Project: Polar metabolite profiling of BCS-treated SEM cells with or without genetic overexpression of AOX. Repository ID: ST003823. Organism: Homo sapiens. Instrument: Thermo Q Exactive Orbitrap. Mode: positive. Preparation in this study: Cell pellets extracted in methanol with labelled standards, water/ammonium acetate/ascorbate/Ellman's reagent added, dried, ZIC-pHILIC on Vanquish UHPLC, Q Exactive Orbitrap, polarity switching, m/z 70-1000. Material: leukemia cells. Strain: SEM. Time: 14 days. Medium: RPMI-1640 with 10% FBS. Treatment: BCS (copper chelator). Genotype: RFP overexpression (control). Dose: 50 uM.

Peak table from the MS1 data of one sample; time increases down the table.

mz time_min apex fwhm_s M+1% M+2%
624.744 18.46 6.5e4 8 - -
91.054 18.46 5.9e4 102 - -
602.792 18.46 5.3e4 6 - -
730.736 18.46 4.1e4 6 - -
372.827 18.48 4.8e5 9 - -
412.820 18.48 4.2e5 9 - -
478.792 18.48 2.7e5 8 - -
434.828 18.48 1.4e5 8 - -
186.918 18.48 1.4e5 12 - -
456.810 18.48 1.2e5 8 - -
144.922 18.48 1.1e5 11 - -
496.829 18.48 8.7e4 9 - -
540.794 18.48 8.2e4 6 - -
374.825 18.48 7.4e4 9 - -
414.818 18.48 5.7e4 6 - -
518.810 18.48 5.6e4 8 - -
640.745 18.48 5.3e4 6 - -
558.827 18.48 5.3e4 6 - -
87.044 18.48 4.9e4 95 - -
350.846 18.51 2.5e5 11 - -
494.767 18.51 2.1e5 8 - -
308.855 18.51 1.4e5 11 - -
328.864 18.51 1.1e5 9 - -
472.784 18.51 1.1e5 8 - -
600.730 18.51 1.0e5 8 - -
534.760 18.51 9.8e4 8 - -
240.886 18.51 8.3e4 9 - -
556.764 18.51 5.5e4 6 - -
618.761 18.51 5.5e4 6 - -
430.792 18.51 5.4e4 8 - -
196.937 18.51 5.2e4 11 - -
139.111 18.51 5.1e4 95 - -
534.784 18.51 5.0e4 6 - -
412.845 18.51 4.9e4 6 - -
160.893 18.51 4.9e4 20 - -
678.698 18.51 4.6e4 6 - -
177.112 18.51 4.5e4 93 - -
284.875 18.51 4.1e4 6 - -
388.802 18.54 3.2e5 9 - -
428.793 18.54 2.4e5 8 - -
202.892 18.54 1.6e5 14 - -
510.740 18.54 1.5e5 8 - -
80.954 18.54 1.5e5 18 - -
324.828 18.54 1.2e5 11 - -
450.802 18.54 1.0e5 9 - -
488.759 18.54 1.0e5 8 - -
512.803 18.54 7.1e4 9 - -
616.700 18.54 6.9e4 6 - -
550.735 18.54 6.4e4 6 - -
164.897 18.54 6.4e4 20 - -
390.799 18.54 6.2e4 9 - -
632.675 18.54 6.0e4 6 - -
446.766 18.54 5.8e4 9 - -
156.945 18.54 5.7e4 17 - -
574.801 18.54 5.5e4 6 - -
566.704 18.54 5.3e4 6 - -
594.722 18.54 4.8e4 6 - -
512.738 18.54 4.5e4 6 - -
428.818 18.54 4.1e4 11 - -
444.768 18.56 1.5e5 9 - -
366.819 18.56 1.5e5 12 - -
526.715 18.56 1.3e5 9 - -
244.883 18.56 8.7e4 11 - -
550.759 18.56 5.1e4 8 - -
588.714 18.56 4.4e4 6 - -
452.320 18.56 4.4e4 102 - -
648.649 18.56 3.9e4 8 - -
368.817 18.56 3.9e4 8 - -
338.804 18.59 4.6e5 14 - -
404.775 18.59 2.3e5 11 - -
340.802 18.59 1.2e5 17 - -
344.838 18.59 1.1e5 14 - -
460.743 18.59 1.1e5 12 - -
466.776 18.59 9.8e4 12 - -
528.777 18.59 7.4e4 12 - -
566.730 18.59 7.0e4 6 - -
504.733 18.59 6.9e4 14 - -
384.792 18.59 6.5e4 15 - -
406.773 18.59 6.3e4 9 - -
750.662 18.59 5.9e4 6 - -
628.729 18.59 5.4e4 8 - -
544.687 18.59 5.2e4 23 - -
664.623 18.59 4.9e4 6 - -
650.711 18.59 4.5e4 11 - -
528.713 18.59 4.5e4 11 - -
238.890 18.59 4.2e4 28 - -
260.857 18.61 2.2e5 19 - -
382.794 18.61 2.0e5 19 - -
218.865 18.61 1.8e5 20 - -
542.689 18.61 1.1e5 11 - -
444.794 18.61 8.2e4 12 - -
160.908 18.61 7.5e4 22 - -
429.237 18.61 6.5e4 33 - -
666.686 18.61 5.7e4 8 - -
262.855 18.61 5.3e4 19 - -
211.169 18.61 4.5e4 96 - -
766.637 18.61 4.5e4 20 - -
604.688 18.61 4.4e4 23 - -
462.741 18.61 4.0e4 15 - -
322.856 18.61 3.9e4 14 - -
